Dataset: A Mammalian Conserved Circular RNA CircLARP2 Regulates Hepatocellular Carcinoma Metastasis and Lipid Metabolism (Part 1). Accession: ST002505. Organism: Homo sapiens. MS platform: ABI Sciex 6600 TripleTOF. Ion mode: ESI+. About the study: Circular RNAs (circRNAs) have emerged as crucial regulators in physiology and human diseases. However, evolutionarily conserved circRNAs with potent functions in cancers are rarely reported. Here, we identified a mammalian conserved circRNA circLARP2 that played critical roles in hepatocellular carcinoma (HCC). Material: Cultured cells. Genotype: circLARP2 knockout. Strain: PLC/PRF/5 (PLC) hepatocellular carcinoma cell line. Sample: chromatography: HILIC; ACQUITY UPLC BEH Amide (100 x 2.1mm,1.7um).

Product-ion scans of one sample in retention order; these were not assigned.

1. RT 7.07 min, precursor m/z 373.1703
- intermediate (10–40 %): 114.0987 129.1086 148.0585 157.0939 175.1221 194.1294 195.0978 217.1097 237.1237 237.1410 255.1500 268.9982
- dominant (> 40 %): 70.0622 112.0843 195.1174 217.1324 254.1521 356.2016

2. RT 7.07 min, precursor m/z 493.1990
- intermediate (10–40 %): 124.9372 244.9754 249.0479 288.9929 289.0192 378.1443 396.1622
- dominant (> 40 %): 249.1144 493.1939

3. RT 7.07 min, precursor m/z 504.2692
- dominant (> 40 %): 88.0352 175.1072 216.9896 348.1533 444.2182 486.1942

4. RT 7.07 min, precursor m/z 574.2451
- dominant (> 40 %): 120.0801 325.9744 325.9998 353.1424 371.1650 393.1501 555.3122 556.2398

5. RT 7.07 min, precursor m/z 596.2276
- minor (≤ 10 %): 70.0610 352.0394 477.1549 477.1917
- dominant (> 40 %): 596.2266

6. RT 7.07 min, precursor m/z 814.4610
- dominant (> 40 %): 355.2237

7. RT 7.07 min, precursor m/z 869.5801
- dominant (> 40 %): 825.7902

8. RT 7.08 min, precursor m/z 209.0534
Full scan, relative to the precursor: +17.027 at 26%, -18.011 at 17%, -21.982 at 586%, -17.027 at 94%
- dominant (> 40 %): 84.0817 88.0379 122.0608

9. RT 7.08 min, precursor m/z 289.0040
- dominant (> 40 %): 70.0658 84.0805 88.0392 114.0567 115.0795 116.0644 124.9357 157.0658 158.0907 158.1172 175.1204 201.9642

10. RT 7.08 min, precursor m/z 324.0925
- dominant (> 40 %): 70.0658 136.9244 211.0589 211.0712 279.1080

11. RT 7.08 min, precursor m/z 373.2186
- intermediate (10–40 %): 70.0716 98.0568 110.0672 112.0799 112.0903 125.0708 148.0569 158.0854 175.1297
- dominant (> 40 %): 70.0622 157.1063 175.1129 217.1160 254.1433 254.1680 311.2222 356.1806 373.2202

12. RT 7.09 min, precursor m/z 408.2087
- dominant (> 40 %): 70.0611 164.9247 175.1185 246.1537 287.1280 344.1795

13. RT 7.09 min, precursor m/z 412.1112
- dominant (> 40 %): 86.0921 104.1014 136.0592 156.0689 159.0799 184.0495 184.0647 184.0838 262.1218 265.0100 284.0717 284.0811 284.1001

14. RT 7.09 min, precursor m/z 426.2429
- dominant (> 40 %): 271.0211 271.0350 276.1391 280.1278 298.1323

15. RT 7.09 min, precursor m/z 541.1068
- dominant (> 40 %): 249.0458 288.9907 295.1023 412.0657

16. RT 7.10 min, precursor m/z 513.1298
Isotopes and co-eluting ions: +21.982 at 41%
- intermediate (10–40 %): 70.0599 130.0541 146.0241 160.0437 177.0316 177.0372 179.0378 199.0690 206.0567 208.0585 211.0079 235.0295 240.0301 306.0724
- dominant (> 40 %): 206.0466 231.0460 384.0727 384.0948

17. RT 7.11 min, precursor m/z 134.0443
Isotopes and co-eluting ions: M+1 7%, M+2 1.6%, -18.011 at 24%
- dominant (> 40 %): 43.0221 74.0265

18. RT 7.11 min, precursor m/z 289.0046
- intermediate (10–40 %): 87.0571 112.1066 116.0690 156.9566 201.9582 272.1373
- dominant (> 40 %): 70.0622 124.9341

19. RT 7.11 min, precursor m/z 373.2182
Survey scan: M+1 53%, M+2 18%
- intermediate (10–40 %): 73.0420 100.0778 101.0615 130.0509 157.1081 157.1187 175.1129
- dominant (> 40 %): 70.0611 112.0784 112.0843 155.0716 157.1010 217.1160 237.1411 254.1568 311.1949 356.1912 373.2229

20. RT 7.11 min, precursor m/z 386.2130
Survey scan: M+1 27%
- intermediate (10–40 %): 70.0634 116.0644 130.0893 134.0229 136.0576 156.0759 195.0802 213.0951 255.1591
- dominant (> 40 %): 137.0642 158.0925 175.1148 175.1259 255.1389 289.1460 350.1964 369.1834 369.2024

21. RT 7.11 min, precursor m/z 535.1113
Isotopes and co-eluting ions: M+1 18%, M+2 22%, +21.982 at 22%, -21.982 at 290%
- intermediate (10–40 %): 233.0067 262.0172 278.0736 296.0904 331.1095 362.0363 362.0497 517.1233
- dominant (> 40 %): 406.0575 535.1048

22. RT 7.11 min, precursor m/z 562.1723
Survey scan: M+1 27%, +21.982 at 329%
- minor (≤ 10 %): 401.1736 442.1092 442.1447 475.1713 546.1647
- intermediate (10–40 %): 127.0857 155.0891
- dominant (> 40 %): 562.1783

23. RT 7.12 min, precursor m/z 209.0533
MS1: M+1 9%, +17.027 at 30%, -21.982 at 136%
- dominant (> 40 %): 209.0935

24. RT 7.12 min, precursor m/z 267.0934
- minor (≤ 10 %): 40.9625 122.0654 170.0439 234.9950
- intermediate (10–40 %): 119.0062 152.0313
- dominant (> 40 %): 70.0658 120.9641

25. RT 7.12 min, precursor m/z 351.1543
- dominant (> 40 %): 60.0807 85.0315 97.0284 171.0569 186.9067 236.0992

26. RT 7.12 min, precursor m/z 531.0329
- intermediate (10–40 %): 287.0018 366.9324 366.9701
- dominant (> 40 %): 286.9875 327.1224

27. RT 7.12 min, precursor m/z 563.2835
- intermediate (10–40 %): 110.0628 129.0991 260.1349 318.1245 377.2106 519.0520 528.1905 545.2587
- dominant (> 40 %): 204.0906 563.2884

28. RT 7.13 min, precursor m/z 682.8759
- dominant (> 40 %): 70.0634 185.0593 202.0820 451.2386 531.0525 573.8093 610.3087 632.5767 632.8382 638.3471 638.3613 638.8549 666.1118 682.8700

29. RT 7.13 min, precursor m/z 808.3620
- intermediate (10–40 %): 326.1142
- dominant (> 40 %): 195.0940 808.3662

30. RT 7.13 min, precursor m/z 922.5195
- dominant (> 40 %): 632.5731

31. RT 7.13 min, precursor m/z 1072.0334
- intermediate (10–40 %): 922.4695 922.5891
- dominant (> 40 %): 1072.0309

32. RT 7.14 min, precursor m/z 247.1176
- intermediate (10–40 %): 71.0680 84.0419 84.0483 97.0243 101.0813 114.0763 116.0661 117.0780 124.1000
- dominant (> 40 %): 70.0682 124.0875 136.0626

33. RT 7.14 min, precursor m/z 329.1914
- intermediate (10–40 %): 81.0329 84.0548 112.0859 122.0718 126.0582 134.0670 136.0839 140.0799 157.1135 180.0831 270.1430 312.1901
- dominant (> 40 %): 70.0623 98.9830 151.0990 173.0902 197.1092 312.1602

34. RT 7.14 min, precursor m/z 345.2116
- intermediate (10–40 %): 84.0754 171.1158 173.0865 196.0728 197.0954 199.0117 216.0388
- dominant (> 40 %): 70.0623 84.0560 127.0826 129.0961 147.1164 155.0752 173.0939 198.9344 226.0666 244.1648 301.1975

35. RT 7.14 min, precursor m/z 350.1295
- intermediate (10–40 %): 89.0615 98.9830 110.0717 138.0400 173.0551 235.0857 235.1180
- dominant (> 40 %): 70.0646 235.1073

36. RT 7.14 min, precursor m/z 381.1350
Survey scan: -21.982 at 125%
- intermediate (10–40 %): 110.0644 120.0787 130.0478 155.0507 168.0088 182.0060 193.0660 231.0633 252.0890 252.1158 266.0887 291.1377
- dominant (> 40 %): 155.0402 160.0368 169.0578 249.0682 252.1068 266.1163

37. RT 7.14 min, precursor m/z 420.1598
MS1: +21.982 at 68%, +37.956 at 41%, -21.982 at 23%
- intermediate (10–40 %): 129.1008 184.0706
- dominant (> 40 %): 104.1030 258.1083

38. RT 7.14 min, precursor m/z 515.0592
- intermediate (10–40 %): 40.9589 70.0599 72.0833 134.0247 145.0545 227.0501 249.0305 271.0885 289.0244 350.9887 362.1062 515.0646
- dominant (> 40 %): 271.0329 310.9920

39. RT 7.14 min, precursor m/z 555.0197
- intermediate (10–40 %): 70.0635 227.0967 289.0196 310.9920 329.2432 372.9518 440.2708 458.2600
- dominant (> 40 %): 289.0029 329.2254 390.9582

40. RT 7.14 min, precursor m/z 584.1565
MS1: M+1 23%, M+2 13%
- minor (≤ 10 %): 133.0893 340.0083 483.1137 540.1555 566.1039 566.1340 566.1440 566.1808 566.2009 582.3408 582.3611
- dominant (> 40 %): 584.1495

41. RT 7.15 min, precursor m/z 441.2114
- dominant (> 40 %): 70.0645 104.1085 212.1033 441.2112

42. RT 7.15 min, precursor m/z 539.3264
- minor (≤ 10 %): 539.1199 539.2211
- intermediate (10–40 %): 539.1884 539.2374
- dominant (> 40 %): 539.3059 539.3418

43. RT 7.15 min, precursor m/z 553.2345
- intermediate (10–40 %): 126.0470 187.0603 213.0929 229.0913 304.9596 539.3418
- dominant (> 40 %): 204.0885 304.9890 553.2411

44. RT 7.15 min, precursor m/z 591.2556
- intermediate (10–40 %): 204.0905 222.1095 366.1223 384.1551 445.0211 445.1308 528.2159 575.2168 575.2371
- dominant (> 40 %): 204.0764 528.1868

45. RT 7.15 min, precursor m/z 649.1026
- dominant (> 40 %): 70.0645 72.0808 136.0657 302.0244 318.0290 382.9497 405.1573 437.0885 514.0534 514.0693 534.7924 557.3339 582.7434 591.1729

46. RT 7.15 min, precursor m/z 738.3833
- dominant (> 40 %): 494.1367

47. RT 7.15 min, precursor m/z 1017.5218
- intermediate (10–40 %): 738.4124
- dominant (> 40 %): 1017.5115

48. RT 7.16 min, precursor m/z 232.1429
- minor (≤ 10 %): 84.0765 117.0748 132.0729 132.0842 146.0528 146.0698 160.0632 160.0703 176.1109
- intermediate (10–40 %): 70.0633 71.0703 133.0842
- dominant (> 40 %): 161.0853

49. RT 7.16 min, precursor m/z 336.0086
- dominant (> 40 %): 104.1056

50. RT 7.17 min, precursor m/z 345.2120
- minor (≤ 10 %): 44.0475 84.0546 84.0817 114.0536 128.0617 129.1006 130.0860 138.0513 147.1162 155.0854 156.0775 171.1027 171.1100
- intermediate (10–40 %): 70.0622 127.0840 156.0617 244.1622
- dominant (> 40 %): 173.0899

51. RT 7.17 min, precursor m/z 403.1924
- intermediate (10–40 %): 88.0774 100.0356 102.0455 110.0642 115.0809 125.0330 154.0669 168.0067 171.1045 187.0776
- dominant (> 40 %): 70.0669 112.0872 158.0976 175.1146 205.0813 232.1514 269.1295 287.1372

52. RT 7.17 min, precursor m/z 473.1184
- intermediate (10–40 %): 86.0973 97.0228 126.0501 129.0958 155.0452 246.0079 246.0211 252.0484 253.0555 253.0779 263.1464 264.1252 336.0883 353.1185 456.1378
- dominant (> 40 %): 184.0722 264.1023 344.0671

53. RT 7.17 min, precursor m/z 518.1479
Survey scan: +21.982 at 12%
- dominant (> 40 %): 314.9491 371.9965 398.1028 398.1280 431.1274 500.1397

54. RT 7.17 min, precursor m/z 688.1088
- intermediate (10–40 %): 70.0633 250.0756 422.0056 536.0344 553.0493 666.3034 683.8207
- dominant (> 40 %): 250.0934 341.0450 568.1978 671.0673 671.1073 688.1047

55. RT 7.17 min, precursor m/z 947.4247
- minor (≤ 10 %): 136.0755 944.4069 944.4890
- dominant (> 40 %): 947.4192

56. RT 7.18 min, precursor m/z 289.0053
- intermediate (10–40 %): 70.0269 70.0622 142.9415 175.1241 195.0743 238.9775 272.1373
- dominant (> 40 %): 124.9404

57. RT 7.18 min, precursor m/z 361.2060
- intermediate (10–40 %): 70.0646 72.0773 84.0740 122.0685 130.0493 130.0781 134.0571 142.0776 185.0957 196.0845 209.0996
- dominant (> 40 %): 129.1087 130.0925 147.1078 187.1046 246.1602 246.1757 316.1050

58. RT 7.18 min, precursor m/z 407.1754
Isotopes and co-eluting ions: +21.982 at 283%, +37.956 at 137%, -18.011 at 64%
- intermediate (10–40 %): 70.0599 84.0431 84.0779 138.0531 150.0591 168.0578 170.0402 186.0700 187.0662 195.0861 204.0786 207.0503 258.0788 287.1375 292.0805 292.1021
- dominant (> 40 %): 126.0549 133.0616

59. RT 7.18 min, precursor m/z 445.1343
- intermediate (10–40 %): 84.0482 86.0960 129.0975 143.0172 152.0521 198.9718 198.9877 226.0727 242.1443 243.0986 259.0730 269.0629 289.0002 291.0223 310.9942 325.1049 352.9868
- dominant (> 40 %): 445.1370

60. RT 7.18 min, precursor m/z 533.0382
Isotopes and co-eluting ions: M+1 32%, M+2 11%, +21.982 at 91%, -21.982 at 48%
- minor (≤ 10 %): 124.9325 129.1039 286.1763 435.7325 446.2020
- dominant (> 40 %): 289.0074

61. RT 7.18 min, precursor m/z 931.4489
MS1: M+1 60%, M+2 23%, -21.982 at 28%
- minor (≤ 10 %): 928.5100 928.5400
- dominant (> 40 %): 931.4583

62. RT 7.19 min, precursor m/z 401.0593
- intermediate (10–40 %): 98.9828 102.0597 112.0872 136.0607 173.0159 229.0444 234.9819 234.9905 252.0908 289.0310 304.1159
- dominant (> 40 %): 155.0172 250.0956

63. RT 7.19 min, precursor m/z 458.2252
- intermediate (10–40 %): 84.0817 129.0910 226.1063 226.1253 227.1450 243.0962 244.1073 244.1205 325.1401 343.1606 422.1154 440.0813
- dominant (> 40 %): 129.1038

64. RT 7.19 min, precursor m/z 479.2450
- minor (≤ 10 %): 100.0524 104.0469 126.0548 138.0447 144.0777 158.0870 175.1109 186.0641 214.1238
- intermediate (10–40 %): 70.0669 126.0501 144.0659 204.0844 258.1530 259.1429 359.1914 359.2100
- dominant (> 40 %): 276.1669

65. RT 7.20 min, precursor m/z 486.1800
- intermediate (10–40 %): 123.0485 129.1006 243.1028 266.0952 331.0862 331.1092 358.1375 371.2488 469.1403 479.2505
- dominant (> 40 %): 266.0722

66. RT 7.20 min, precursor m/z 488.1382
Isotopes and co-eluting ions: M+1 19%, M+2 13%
- minor (≤ 10 %): 129.0958 226.1105 227.1281 259.0728 296.0974 310.9964 470.1209 470.2184
- intermediate (10–40 %): 129.1054 244.1600 244.1820 268.0287 368.0958 471.1147 471.1299
- dominant (> 40 %): 488.1387

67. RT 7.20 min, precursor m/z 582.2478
- intermediate (10–40 %): 70.0669 158.0375 200.9289 216.9833 332.9836 404.9875 453.1835 453.2074 580.4388
- dominant (> 40 %): 97.0242 234.9991 250.0867 370.0557 370.0746

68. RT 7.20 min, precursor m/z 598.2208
- dominant (> 40 %): 70.0598 184.0684 423.1843

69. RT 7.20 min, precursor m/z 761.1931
- intermediate (10–40 %): 70.0645 295.0802 427.0725 427.0900 427.1219 527.1054 527.1248 539.1230 584.1485 588.1460 632.1591 686.1414 686.1709
- dominant (> 40 %): 298.0519 473.1207 602.1497 602.1841 632.1802

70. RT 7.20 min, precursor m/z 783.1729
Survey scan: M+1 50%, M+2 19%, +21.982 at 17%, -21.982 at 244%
- minor (≤ 10 %): 269.0949 449.0974 602.1462 624.1116 654.1212 654.1392 654.1679 705.1916 705.2289 739.1953 761.1676 761.1831 765.1310 765.1583 780.7227 780.9269
- dominant (> 40 %): 783.1825

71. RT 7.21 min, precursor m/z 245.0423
- minor (≤ 10 %): 41.0390 69.0333
- intermediate (10–40 %): 70.0634
- dominant (> 40 %): 97.0256

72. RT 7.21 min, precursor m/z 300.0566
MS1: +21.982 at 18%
- dominant (> 40 %): 89.0587 94.0139 112.0323 122.0235 131.0383 177.0279 179.0228 237.0156

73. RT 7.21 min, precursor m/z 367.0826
- minor (≤ 10 %): 110.0658 127.0857 155.0436 168.0251 170.0567
- intermediate (10–40 %): 152.0296 165.9839 166.9902 177.0690 194.9998 195.0724 196.0038 235.0661 250.0514 252.0865 262.0627 277.0529
- dominant (> 40 %): 168.0032

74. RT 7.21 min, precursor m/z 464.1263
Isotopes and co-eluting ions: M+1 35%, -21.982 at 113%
- minor (≤ 10 %): 126.0534 129.1023 204.0746 243.1009 291.1015 295.0829 295.0950 418.1208
- intermediate (10–40 %): 289.0743 335.0744 335.0976 343.0438 446.1041
- dominant (> 40 %): 317.0652 464.1231
